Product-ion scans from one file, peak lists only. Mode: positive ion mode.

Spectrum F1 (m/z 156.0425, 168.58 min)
strong (>30%): 85.0770 68.9352 52.9478
medium (5-30%): 112.9021 111.9692 107.9508 70.9770 67.9336

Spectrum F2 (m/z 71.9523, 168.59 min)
strong (>30%): 71.9521
medium (5-30%): 57.0576 56.0502 55.0545 44.0499 42.0337
weak (<5%): 40.1535 40.1048

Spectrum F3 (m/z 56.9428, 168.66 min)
strong (>30%): 56.9424
weak (<5%): 54.9378

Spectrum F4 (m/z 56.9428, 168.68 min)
strong (>30%): 56.9427
weak (<5%): 54.9367 42.0350

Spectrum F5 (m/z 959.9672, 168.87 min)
strong (>30%): 959.9592
medium (5-30%): 899.2933 80.9466
weak (<5%): 876.6490

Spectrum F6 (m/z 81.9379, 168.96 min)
strong (>30%): 79.9443 55.9359 55.0536 40.9866

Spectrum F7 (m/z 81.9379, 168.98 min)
strong (>30%): 67.0412 49.9872
medium (5-30%): 50.9868
weak (<5%): 50.0157

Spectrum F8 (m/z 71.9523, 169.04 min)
strong (>30%): 71.9524 57.0568 55.9346 55.0545 42.0337
medium (5-30%): 56.0437 55.9572 44.0494 43.9842
weak (<5%): 50.8106

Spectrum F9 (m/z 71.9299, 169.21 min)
strong (>30%): 71.9289 56.0487 55.9578 55.9347 53.0404 42.0341
medium (5-30%): 70.0682 57.0571 56.8927 56.3296 53.0681 44.2210 44.0504 42.0092

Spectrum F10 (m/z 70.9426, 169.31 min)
strong (>30%): 70.9416 53.9393
medium (5-30%): 55.9343 54.9368

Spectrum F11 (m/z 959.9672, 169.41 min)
strong (>30%): 959.9705
weak (<5%): 304.5411

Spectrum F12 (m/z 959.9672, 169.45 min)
strong (>30%): 959.9639 882.5247
medium (5-30%): 413.1542

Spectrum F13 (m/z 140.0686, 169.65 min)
strong (>30%): 54.9473
medium (5-30%): 140.0694 98.9607 98.9354 96.0779 83.9297 67.9344 51.9407

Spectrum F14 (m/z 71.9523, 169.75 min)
strong (>30%): 71.9520 56.0499 55.9353 44.0495 42.0350
medium (5-30%): 70.0653 57.0556 55.9562 55.0544 44.3287 43.9517 40.0476
weak (<5%): 57.1643

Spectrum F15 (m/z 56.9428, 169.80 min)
strong (>30%): 55.9347
medium (5-30%): 56.9654 56.9421

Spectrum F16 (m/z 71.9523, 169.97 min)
strong (>30%): 71.9525 57.0576
medium (5-30%): 56.0499 55.9576 55.9347 55.0536 53.0384 44.0501 43.9530 42.0349
weak (<5%): 55.0416

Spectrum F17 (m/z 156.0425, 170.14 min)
strong (>30%): 156.0437 72.9384 68.9356 51.9408
medium (5-30%): 134.8913 112.0502 86.0947 56.9421 55.0189 52.9473

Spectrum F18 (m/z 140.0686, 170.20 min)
strong (>30%): 83.9302 54.9477
medium (5-30%): 121.9540 96.0792 95.9736 71.0631 57.9360 55.9352 51.9412
weak (<5%): 82.9592 80.9436 70.0293 41.0004

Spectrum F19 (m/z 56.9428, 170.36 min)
strong (>30%): 55.9348
medium (5-30%): 56.9659 56.9427
weak (<5%): 56.0489

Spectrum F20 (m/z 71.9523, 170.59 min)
strong (>30%): 71.9515 55.9566 55.9346 42.0349
medium (5-30%): 70.0648 57.0564 56.0490 55.0553
weak (<5%): 44.0499 42.1693

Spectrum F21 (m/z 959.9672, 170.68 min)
strong (>30%): 959.9587
medium (5-30%): 769.5355
weak (<5%): 388.7211

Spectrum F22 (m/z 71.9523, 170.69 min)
strong (>30%): 71.9520 57.0576 55.9349
medium (5-30%): 55.9587 55.0555 42.0344
weak (<5%): 47.7690 42.0482

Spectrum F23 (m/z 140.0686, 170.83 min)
strong (>30%): 96.0787 54.9475
medium (5-30%): 123.1188 98.9362 95.9728 83.9305 68.9398 67.9334 53.0001 51.9405
weak (<5%): 108.0665

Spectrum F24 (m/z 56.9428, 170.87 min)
strong (>30%): 56.9424
medium (5-30%): 42.0374

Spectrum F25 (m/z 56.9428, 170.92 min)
strong (>30%): 56.9418
medium (5-30%): 42.0339 41.0403

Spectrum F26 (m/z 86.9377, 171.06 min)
strong (>30%): 69.9345 42.9653
medium (5-30%): 74.9289 70.9388 58.9404 57.9334 55.9338 53.9381

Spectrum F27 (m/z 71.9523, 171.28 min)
strong (>30%): 71.9520 55.0541 42.0348
medium (5-30%): 57.0576 56.0493 55.9560 55.9336 55.0179 44.0500 41.9667

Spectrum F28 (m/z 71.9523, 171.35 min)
strong (>30%): 71.9523 57.0579 55.9347 44.0504 42.0339
medium (5-30%): 56.0492 55.9568 40.1931
weak (<5%): 57.3310

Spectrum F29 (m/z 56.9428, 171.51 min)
strong (>30%): 56.9423
medium (5-30%): 40.0218

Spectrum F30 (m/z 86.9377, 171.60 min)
strong (>30%): 70.9412 69.9336
medium (5-30%): 58.0650 56.9643 56.9402 55.9332 45.0517 44.0509 43.9839

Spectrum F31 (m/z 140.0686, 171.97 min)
strong (>30%): 96.0775 83.9304 54.9476
medium (5-30%): 121.9524 108.9621 95.9749 85.9392 57.9343 54.0350 51.9396

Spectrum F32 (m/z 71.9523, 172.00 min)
strong (>30%): 71.9532 44.0500 42.0346
medium (5-30%): 57.0567 56.0506 55.9339 55.0546
weak (<5%): 42.3148

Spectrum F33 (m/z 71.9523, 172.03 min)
strong (>30%): 71.9528 57.0574 44.0501 42.0339
medium (5-30%): 55.9566 55.9356 55.0539 42.2605
weak (<5%): 57.5841 57.1897

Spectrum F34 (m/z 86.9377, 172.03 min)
strong (>30%): 70.9424 69.9342 44.0195 41.0395
medium (5-30%): 86.9355 57.9326 56.9424 44.0500 43.0535 42.9658 41.0620

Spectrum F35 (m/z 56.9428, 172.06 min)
strong (>30%): 56.9422
medium (5-30%): 41.0253

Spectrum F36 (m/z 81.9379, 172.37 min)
strong (>30%): 41.0398
medium (5-30%): 41.0652

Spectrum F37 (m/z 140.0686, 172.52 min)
strong (>30%): 54.9475
medium (5-30%): 121.9549 98.9361 96.0780 83.9357 60.9870 57.9331 52.9978
weak (<5%): 98.9561 95.9717 70.0665 68.9429

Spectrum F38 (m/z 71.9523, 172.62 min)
strong (>30%): 71.9521
medium (5-30%): 57.0592 56.0492 55.9551 55.9348 55.0531 53.0394 44.0510
weak (<5%): 55.2906 42.0348

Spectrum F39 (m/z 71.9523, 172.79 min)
strong (>30%): 71.9525 44.0504 42.0346
medium (5-30%): 70.0634 57.0567 55.9345 55.0538 43.9526
weak (<5%): 56.0480

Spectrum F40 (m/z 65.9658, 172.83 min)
strong (>30%): 65.9660
medium (5-30%): 65.9435
weak (<5%): 66.2532 66.0636

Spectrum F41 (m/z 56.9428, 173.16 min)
strong (>30%): 56.9423
weak (<5%): 42.9544

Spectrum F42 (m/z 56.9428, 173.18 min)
strong (>30%): 55.9348
medium (5-30%): 56.9648 56.9422
weak (<5%): 57.0812 56.0505

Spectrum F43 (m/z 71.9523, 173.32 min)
strong (>30%): 71.9517 57.0572 55.9352
medium (5-30%): 55.0547 42.0346
weak (<5%): 57.8166

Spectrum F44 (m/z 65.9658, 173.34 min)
strong (>30%): 65.9662
medium (5-30%): 56.9645
weak (<5%): 57.0679

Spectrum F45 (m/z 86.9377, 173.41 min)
strong (>30%): 70.9407 69.9350 56.0492
medium (5-30%): 71.0354 70.9934 58.9593 56.9433 53.9387 42.9668
weak (<5%): 58.0654

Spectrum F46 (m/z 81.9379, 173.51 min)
strong (>30%): 54.0336 41.0249
medium (5-30%): 65.0387

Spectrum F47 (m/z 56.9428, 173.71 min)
strong (>30%): 56.9419
medium (5-30%): 42.0347

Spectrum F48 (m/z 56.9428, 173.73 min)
strong (>30%): 56.9423
weak (<5%): 42.0335

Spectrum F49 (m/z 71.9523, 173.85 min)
strong (>30%): 71.9518 57.0582 56.0506 55.0541
medium (5-30%): 55.9337 53.0386 42.0338
weak (<5%): 44.7397 40.3453

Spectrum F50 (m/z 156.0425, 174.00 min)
strong (>30%): 83.9370 83.0724 81.9370 69.9378
medium (5-30%): 142.8722 100.0401 83.0490 72.9387 66.9498 63.9246
weak (<5%): 81.9659

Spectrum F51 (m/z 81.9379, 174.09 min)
strong (>30%): 40.9871
medium (5-30%): 55.0400

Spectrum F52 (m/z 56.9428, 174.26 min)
strong (>30%): 56.9426 55.9347
medium (5-30%): 56.9645
weak (<5%): 56.0502

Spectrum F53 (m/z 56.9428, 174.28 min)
strong (>30%): 56.9415 55.9347
medium (5-30%): 56.9650
weak (<5%): 57.0455 56.0495

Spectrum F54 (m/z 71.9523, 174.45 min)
strong (>30%): 71.9516 55.0535
medium (5-30%): 57.2492 57.0577 56.1875 56.0499 55.9578 55.9342 44.0492 43.4522 42.0346
weak (<5%): 40.1868

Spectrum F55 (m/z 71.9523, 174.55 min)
strong (>30%): 71.9514
medium (5-30%): 57.0564 55.9344 55.0555 42.0342
weak (<5%): 55.9570 43.0537

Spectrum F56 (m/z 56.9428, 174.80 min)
strong (>30%): 55.9348
medium (5-30%): 56.9654 56.9427
weak (<5%): 56.0794 56.0503

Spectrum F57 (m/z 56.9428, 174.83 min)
strong (>30%): 56.9422
medium (5-30%): 41.0258

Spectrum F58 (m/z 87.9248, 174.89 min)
strong (>30%): 72.9373 56.9653 55.9570 46.9874
medium (5-30%): 70.9423 69.9326 62.9810 59.9300 44.0494 43.9658
weak (<5%): 42.0326

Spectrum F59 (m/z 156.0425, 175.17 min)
strong (>30%): 96.9368 84.0170 81.9937 71.9286 67.9345 67.0011
medium (5-30%): 96.9586 69.0960 69.0813 68.9311

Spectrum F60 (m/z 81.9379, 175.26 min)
strong (>30%): 67.0254 55.9367

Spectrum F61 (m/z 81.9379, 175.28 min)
strong (>30%): 79.9430

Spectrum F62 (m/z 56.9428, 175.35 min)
strong (>30%): 56.9427 55.9347
medium (5-30%): 56.9650
weak (<5%): 56.0849 56.0485

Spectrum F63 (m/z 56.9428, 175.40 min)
strong (>30%): 55.9346
medium (5-30%): 56.9649 56.9426

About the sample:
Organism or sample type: Homo sapiens
Mass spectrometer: 6545 Q-TOF LC/MS
Study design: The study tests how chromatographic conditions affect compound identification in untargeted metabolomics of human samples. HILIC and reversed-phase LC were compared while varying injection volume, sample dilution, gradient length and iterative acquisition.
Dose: 30 uL injection
Study: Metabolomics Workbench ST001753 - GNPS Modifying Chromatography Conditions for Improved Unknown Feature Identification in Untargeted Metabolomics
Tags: GNPS
